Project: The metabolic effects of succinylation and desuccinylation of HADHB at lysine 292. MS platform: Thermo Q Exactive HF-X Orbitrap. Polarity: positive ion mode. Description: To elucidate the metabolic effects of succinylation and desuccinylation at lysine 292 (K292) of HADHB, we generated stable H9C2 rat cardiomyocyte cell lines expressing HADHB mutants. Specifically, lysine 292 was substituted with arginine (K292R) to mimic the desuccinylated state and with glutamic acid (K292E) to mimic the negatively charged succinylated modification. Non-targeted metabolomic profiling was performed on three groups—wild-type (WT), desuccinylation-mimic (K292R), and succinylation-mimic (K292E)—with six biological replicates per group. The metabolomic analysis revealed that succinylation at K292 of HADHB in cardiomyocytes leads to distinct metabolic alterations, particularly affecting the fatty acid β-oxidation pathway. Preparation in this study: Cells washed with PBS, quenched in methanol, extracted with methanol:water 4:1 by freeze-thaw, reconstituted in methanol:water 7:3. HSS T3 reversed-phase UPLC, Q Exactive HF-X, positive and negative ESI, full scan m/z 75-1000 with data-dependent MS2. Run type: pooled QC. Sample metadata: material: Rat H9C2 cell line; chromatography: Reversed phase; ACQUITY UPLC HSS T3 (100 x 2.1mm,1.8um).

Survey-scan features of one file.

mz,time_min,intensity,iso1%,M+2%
98.0606,1.04,1.2e6,-,-
219.1743,1.04,1.1e6,-,-
256.2637,1.04,1.1e6,-,-
151.0968,1.04,9.6e5,-,-
320.8190,1.04,9.0e5,-,-
142.1226,1.04,7.4e5,-,-
94.0657,1.06,9.2e6,-,-
136.0219,1.06,7.8e6,-,-
195.0648,1.06,5.3e6,-,-
205.1431,1.06,4.2e6,-,-
90.0919,1.06,2.2e6,-,-
85.0654,1.06,1.6e6,-,-
135.0807,1.06,1.6e6,-,-
139.0757,1.06,1.2e6,-,-
205.0863,1.06,1.2e6,-,-
111.0919,1.06,1.1e6,-,-
181.1221,1.06,9.7e5,-,-
95.0861,1.07,4.3e6,-,-
369.3526,1.07,2.8e6,-,-
155.1067,1.07,2.7e6,-,-
128.0709,1.07,2.1e6,-,-
266.0751,1.07,2.0e6,-,-
192.1597,1.07,1.9e6,-,-
126.0551,1.07,1.5e6,-,-
143.0339,1.07,1.4e6,-,-
335.2781,1.07,1.2e6,-,-
194.1393,1.07,1.2e6,-,-
96.0451,1.07,9.0e5,-,-
198.0975,1.07,9.0e5,-,-
106.0658,1.07,8.4e5,-,-
130.0865,1.08,9.1e6,-,-
145.0497,1.08,6.7e6,-,-
97.0654,1.08,3.9e6,-,-
99.0445,1.08,3.3e6,-,-
224.1281,1.08,3.2e6,-,-
140.0685,1.08,2.5e6,-,-
157.1222,1.08,1.9e6,-,-
331.0019,1.08,1.8e6,-,-
139.0502,1.08,1.5e6,-,-
206.0401,1.08,1.5e6,-,-
282.0095,1.08,1.4e6,-,-
202.1806,1.08,1.3e6,-,-
221.1538,1.08,1.0e6,-,-
220.0093,1.08,1.0e6,-,-
127.0870,1.08,9.2e5,-,-
175.0966,1.08,8.8e5,-,-
197.0407,1.09,4.9e6,-,-
139.1117,1.09,4.7e6,-,-
100.0760,1.09,4.3e6,-,-
113.0601,1.09,3.4e6,-,-
184.0587,1.09,3.3e6,-,-
99.0807,1.09,3.2e6,-,-
519.1368,1.09,2.7e6,-,-
150.0269,1.09,2.2e6,-,-
194.0219,1.09,2.0e6,-,-
97.0290,1.09,1.9e6,-,-
269.0742,1.09,1.6e6,-,-
447.1189,1.09,1.4e6,-,-
233.0427,1.09,1.4e6,-,-
167.1064,1.09,1.4e6,-,-
337.0276,1.09,1.3e6,-,-
143.0700,1.09,1.2e6,-,-
255.0001,1.09,1.2e6,-,-
195.1231,1.09,1.1e6,-,-
161.0960,1.09,1.1e6,-,-
521.1347,1.09,1.0e6,-,-
105.0702,1.09,1.0e6,-,-
173.1170,1.09,9.5e5,-,-
185.1540,1.09,9.3e5,-,-
100.0398,1.09,9.1e5,-,-
149.0962,1.09,8.1e5,-,-
183.1381,1.09,7.9e5,-,-
101.0601,1.11,7.5e6,-,-
109.1014,1.11,6.4e6,-,-
445.1199,1.11,5.7e6,-,-
108.0811,1.11,4.6e6,-,-
153.1276,1.11,4.5e6,-,-
278.8813,1.11,4.2e6,-,-
79.0218,1.11,3.9e6,-,-
151.1117,1.11,3.9e6,-,-
371.1007,1.11,3.9e6,39,-
223.0639,1.11,3.7e6,-,-
88.0399,1.11,3.6e6,-,-
127.1118,1.11,3.6e6,-,-
81.0704,1.11,3.4e6,-,-
111.1170,1.11,3.4e6,-,-
117.1024,1.11,3.3e6,-,-
199.1689,1.11,3.2e6,-,-
107.0859,1.11,3.0e6,-,-
398.8379,1.11,2.7e6,-,-
355.0702,1.11,2.7e6,-,-
169.1222,1.11,2.7e6,-,-
125.0962,1.11,2.6e6,-,-
317.0004,1.11,2.5e6,-,-
116.9949,1.11,1.8e6,-,-
123.1168,1.11,1.7e6,-,-
83.0497,1.11,1.5e6,-,-
212.1132,1.11,1.4e6,-,-
124.9377,1.11,1.2e6,-,-
593.1571,1.11,1.2e6,-,-
125.0599,1.11,1.1e6,-,-
113.9638,1.11,1.0e6,-,-
420.8220,1.11,9.6e5,-,-
498.7837,1.11,9.0e5,-,-
313.9812,1.11,8.6e5,-,-
136.1122,1.11,8.3e5,-,-
370.3549,1.11,8.0e5,-,-
117.0548,1.11,7.3e5,-,-
240.9254,1.12,6.0e6,-,-
85.0289,1.12,3.2e6,-,-
89.0601,1.12,2.0e6,-,-
147.1683,1.13,8.5e6,-,-
172.0399,1.13,6.7e6,-,-
200.7660,1.13,4.4e6,-,-
125.0213,1.13,2.9e6,-,-
352.0553,1.14,8.6e6,-,-
267.0592,1.14,8.5e6,-,-
112.0508,1.14,8.2e6,-,-
450.0187,1.14,8.2e6,-,-
152.0317,1.14,8.1e6,-,-
635.1412,1.14,7.6e6,-,-
370.0513,1.14,7.3e6,-,-
115.0756,1.14,5.9e6,-,-
90.0457,1.14,4.6e6,-,-
223.0336,1.14,4.1e6,-,-
472.0032,1.14,3.2e6,-,-
241.0234,1.14,3.2e6,-,-
332.5625,1.16,1.0e7,-,-
113.0351,1.16,9.5e6,-,-
121.0650,1.16,8.9e6,-,-
208.0634,1.16,8.4e6,-,-
168.0660,1.16,7.9e6,-,-
113.0399,1.16,7.4e6,-,-
215.0162,1.16,7.1e6,-,-
198.0870,1.16,5.3e6,-,-
87.0939,1.16,4.5e6,-,-
245.1498,1.16,4.1e6,-,-
194.0608,1.17,1.0e7,-,-
118.0652,1.17,6.4e6,-,-
231.0831,1.17,5.1e6,-,-
244.8166,1.17,4.7e6,-,-
132.4999,1.17,4.6e6,-,-
294.2278,1.17,4.5e6,-,-
131.7067,1.17,4.2e6,-,-
87.1033,1.17,4.0e6,-,-
127.0755,1.17,3.3e6,-,-
96.0423,1.17,3.0e6,-,-
446.1195,1.17,2.5e6,-,-
166.0655,1.18,4.5e6,-,-
245.0767,1.18,3.1e6,-,-
132.1171,1.19,9.9e6,-,-
193.0680,1.19,4.7e6,-,-
137.1323,1.19,3.5e6,-,-
140.1431,1.21,1.0e7,-,-
132.0832,1.21,6.1e6,-,-
219.1420,1.21,4.0e6,-,-
203.0526,1.21,2.7e6,-,-
92.1347,1.22,9.1e6,-,-
183.1100,1.22,4.8e6,-,-
382.8654,1.22,4.4e6,-,-
294.1553,1.23,7.6e6,-,-
173.1288,1.23,2.3e6,-,-
90.0554,1.26,9.4e6,-,-
143.1069,1.26,3.0e6,-,-
119.0901,1.26,2.0e6,-,-
172.9568,1.27,3.6e6,-,-
142.0263,1.27,2.6e6,-,-
104.0533,1.27,2.2e6,-,-
352.0550,1.27,2.2e6,-,-
241.0239,1.27,1.5e6,-,-
291.9069,1.27,1.4e6,-,-
217.0474,1.28,4.5e6,-,-
332.5625,1.28,4.3e6,-,-
635.1417,1.28,4.0e6,-,-
137.0652,1.28,3.6e6,-,-
186.1180,1.28,3.2e6,-,-
173.9846,1.28,3.0e6,-,-
215.0160,1.28,1.8e6,-,-
168.0649,1.28,1.6e6,-,-
444.0320,1.28,1.6e6,-,-
111.0924,1.28,1.1e6,-,-
283.0700,1.28,1.0e6,-,-
183.0809,1.29,9.7e6,15,-
276.1443,1.29,4.3e6,-,-
339.1935,1.29,2.9e6,-,-
355.0701,1.29,2.0e6,-,-
350.9867,1.29,1.5e6,-,-
258.1103,1.29,1.4e6,-,-
115.0391,1.29,1.2e6,-,-
404.0267,1.29,9.4e5,-,-
270.9334,1.29,9.0e5,-,-
119.0490,1.31,8.3e6,-,-
147.0440,1.31,6.4e6,-,-
124.0394,1.31,6.3e6,-,-
204.0638,1.31,3.8e6,-,-
134.0449,1.31,1.9e6,-,-
157.1223,1.31,1.7e6,-,-
278.1602,1.31,1.6e6,-,-
191.0482,1.31,1.3e6,-,-
143.0813,1.31,1.2e6,-,-
153.0111,1.31,1.1e6,-,-
193.9305,1.31,9.9e5,-,-
115.0707,1.31,7.3e5,-,-
139.1408,1.32,7.8e6,-,-
362.0860,1.32,6.4e6,-,-
299.5107,1.32,3.0e6,-,-
189.1125,1.32,2.4e6,-,-
364.1172,1.32,2.1e6,-,-
132.0831,1.32,1.7e6,-,-
415.1630,1.32,1.6e6,-,-
299.0614,1.32,1.5e6,-,-
158.1651,1.32,1.1e6,-,-
261.1450,1.32,1.1e6,-,-
210.8849,1.32,1.0e6,-,-
652.0532,1.32,7.7e5,-,-
306.0796,1.33,7.4e6,-,-
323.0701,1.33,6.6e6,43,-
220.1179,1.33,5.5e6,-,-
248.0320,1.33,5.1e6,-,-
139.1585,1.33,3.2e6,-,-
283.1641,1.33,3.0e6,-,-
271.0749,1.33,2.1e6,-,-
90.5075,1.33,1.5e6,-,-
318.1500,1.33,1.5e6,-,-
200.7656,1.33,1.3e6,-,-
454.1824,1.33,1.3e6,-,-
82.9456,1.33,1.3e6,-,-
82.0657,1.33,1.2e6,-,-
100.9889,1.33,1.2e6,-,-
131.9744,1.33,1.1e6,-,-
220.0639,1.33,9.6e5,-,-
222.1125,1.33,8.9e5,-,-
113.1157,1.33,8.3e5,-,-
176.0662,1.34,6.2e6,-,-
110.0604,1.34,2.8e6,-,-
217.1549,1.34,2.2e6,-,-
240.1087,1.34,2.2e6,-,-
288.6787,1.34,2.0e6,-,-
314.0920,1.34,1.8e6,-,-
371.1007,1.34,1.7e6,-,-
96.0451,1.34,1.6e6,-,-
213.1100,1.34,1.5e6,-,-
171.1378,1.34,1.5e6,-,-
658.8898,1.34,1.4e6,-,-
262.1650,1.34,1.3e6,-,-
197.0787,1.34,1.1e6,-,-
233.1165,1.34,1.1e6,-,-
105.0339,1.34,9.5e5,-,-
116.9949,1.34,9.0e5,-,-
183.1010,1.34,8.4e5,-,-
271.0913,1.36,5.5e6,-,-
253.9506,1.36,3.3e6,-,-
126.0219,1.36,3.2e6,-,-
99.0808,1.36,2.2e6,-,-
229.0991,1.36,2.2e6,-,-
242.1000,1.36,1.8e6,-,-
249.0540,1.36,1.6e6,-,-
214.0247,1.36,1.5e6,-,-
348.9904,1.36,1.4e6,-,-
364.8718,1.36,1.4e6,-,-
253.1180,1.36,1.3e6,-,-
234.1336,1.36,1.0e6,-,-
98.9770,1.36,7.6e5,-,-
147.1128,1.37,9.7e6,-,-
203.0815,1.37,4.7e6,-,-
208.1124,1.37,4.7e6,24,-
300.6767,1.37,4.3e6,48,-
150.0268,1.37,3.5e6,-,-
198.0195,1.37,1.4e6,-,-
96.9223,1.37,1.3e6,-,-
266.7927,1.37,1.1e6,-,-
112.0221,1.37,8.8e5,-,-
452.2515,1.38,2.8e6,-,-
381.2143,1.38,2.2e6,-,-
133.0993,1.38,2.0e6,-,-
132.0659,1.38,1.9e6,-,-
205.0863,1.38,1.5e6,-,-
205.4382,1.38,1.5e6,-,-
130.0323,1.38,1.3e6,-,-
145.0970,1.38,1.2e6,-,-
113.0964,1.38,1.2e6,-,-
101.0714,1.38,1.1e6,-,-
237.6373,1.38,1.1e6,-,-
294.9778,1.38,8.7e5,-,-
137.6100,1.38,7.7e5,-,-
189.1234,1.39,5.7e6,-,-
343.1446,1.39,1.2e6,-,-
201.6391,1.41,1.5e6,-,-
251.1496,1.41,1.2e6,-,-
148.1161,1.41,9.0e5,-,-
608.0882,1.41,8.3e5,-,-
234.9569,1.42,4.0e6,-,-
405.0093,1.42,1.8e6,-,-
656.2830,1.42,1.7e6,-,-
285.0830,1.42,1.2e6,-,-
189.0523,1.42,9.9e5,-,-
115.0948,1.42,8.7e5,-,-
612.1813,1.42,8.6e5,-,-
251.0468,1.42,8.2e5,-,-
231.0837,1.43,1.3e6,-,-
213.9828,1.43,1.2e6,-,-
139.4970,1.43,8.3e5,-,-
630.0680,1.43,8.2e5,-,-
168.1233,1.44,2.2e6,-,-
332.9336,1.44,9.2e5,-,-
151.0968,1.46,5.4e6,-,-
151.0052,1.46,1.2e6,-,-
157.0845,1.46,1.1e6,-,-
629.9407,1.46,7.3e5,-,-
286.7910,1.47,3.6e6,-,-
346.0897,1.47,2.1e6,-,-
227.0461,1.47,1.0e6,-,-
94.1036,1.47,9.8e5,-,-
161.0806,1.47,9.8e5,-,-
237.1467,1.47,9.8e5,-,-
91.5052,1.47,9.0e5,-,-
338.3406,1.47,7.3e5,-,-
88.0794,1.48,8.8e5,-,-
161.0188,1.49,4.0e6,-,-
136.0569,1.49,2.5e6,-,-
151.1118,1.49,2.5e6,-,-
389.1311,1.49,2.5e6,-,-
113.0602,1.49,2.3e6,-,-
610.1862,1.49,1.9e6,-,-
130.4922,1.49,1.8e6,-,-
191.1043,1.49,1.2e6,-,-
217.1800,1.49,9.8e5,-,-
385.1822,1.49,7.6e5,-,-
290.0859,1.51,9.8e6,13,-
378.1330,1.51,5.3e6,18,-
200.0228,1.51,1.5e6,-,-
251.0001,1.51,1.4e6,-,-
287.1258,1.51,1.3e6,-,-
89.0795,1.51,1.2e6,-,-
102.5359,1.51,1.1e6,-,-
123.0401,1.51,8.2e5,-,-
97.0403,1.51,8.0e5,-,-
167.0556,1.51,8.0e5,-,-
537.1655,1.51,7.9e5,-,-
185.1537,1.51,7.8e5,-,-
224.1282,1.52,3.1e6,-,-
223.0640,1.52,2.5e6,-,-
331.0021,1.52,2.4e6,-,-
369.3518,1.52,2.4e6,-,-
129.0544,1.52,1.9e6,-,-
204.9950,1.52,1.4e6,-,-
247.1288,1.52,1.3e6,-,-
419.3156,1.52,1.2e6,-,-
266.9624,1.52,9.3e5,-,-
215.1265,1.52,9.0e5,-,-
113.9638,1.53,4.1e6,-,-
119.0356,1.53,3.0e6,-,-
208.0051,1.53,3.0e6,-,-
302.1445,1.53,1.9e6,-,-
99.5317,1.53,1.6e6,-,-
82.5376,1.53,1.6e6,-,-
158.0127,1.53,1.3e6,-,-
143.0701,1.53,1.2e6,-,-
158.9862,1.53,1.0e6,-,-
137.0961,1.53,1.0e6,-,-
144.0238,1.53,9.9e5,-,-
219.1744,1.53,9.8e5,-,-
206.9920,1.53,9.4e5,-,-
447.3476,1.53,8.7e5,-,-
116.0531,1.54,4.0e6,-,-
137.0591,1.54,3.9e6,-,-
219.1342,1.54,3.8e6,-,-
150.0550,1.54,2.6e6,-,-
269.2501,1.54,1.2e6,-,-
122.0604,1.54,1.2e6,-,-
236.9569,1.54,1.1e6,-,-
169.0602,1.54,8.4e5,-,-
135.0439,1.54,7.7e5,-,-
99.0140,1.54,7.6e5,-,-
233.1501,1.56,3.1e6,-,-
249.1264,1.56,1.5e6,-,-
391.2840,1.56,1.0e6,-,-
103.0505,1.56,9.9e5,-,-
400.1148,1.56,9.4e5,-,-
81.0534,1.56,7.8e5,-,-
218.9846,1.57,1.6e6,-,-
127.1232,1.57,1.2e6,-,-
215.1644,1.57,1.0e6,-,-
145.1222,1.58,1.1e6,-,-
112.8959,1.58,8.3e5,-,-
115.9643,1.58,8.1e5,-,-
128.0709,1.59,2.4e6,-,-
100.1125,1.59,1.6e6,-,-
111.0919,1.59,1.2e6,-,-
149.0307,1.59,8.9e5,-,-
139.9824,1.59,8.5e5,-,-
295.1293,1.61,9.1e5,-,-
206.0403,1.61,9.0e5,-,-
260.1609,1.62,2.7e6,-,-
95.0608,1.62,8.3e5,-,-
268.9977,1.63,1.2e6,-,-
151.0612,1.63,9.7e5,-,-
183.1009,1.63,9.1e5,-,-
183.1381,1.63,7.6e5,-,-
186.0346,1.64,9.4e6,-,-
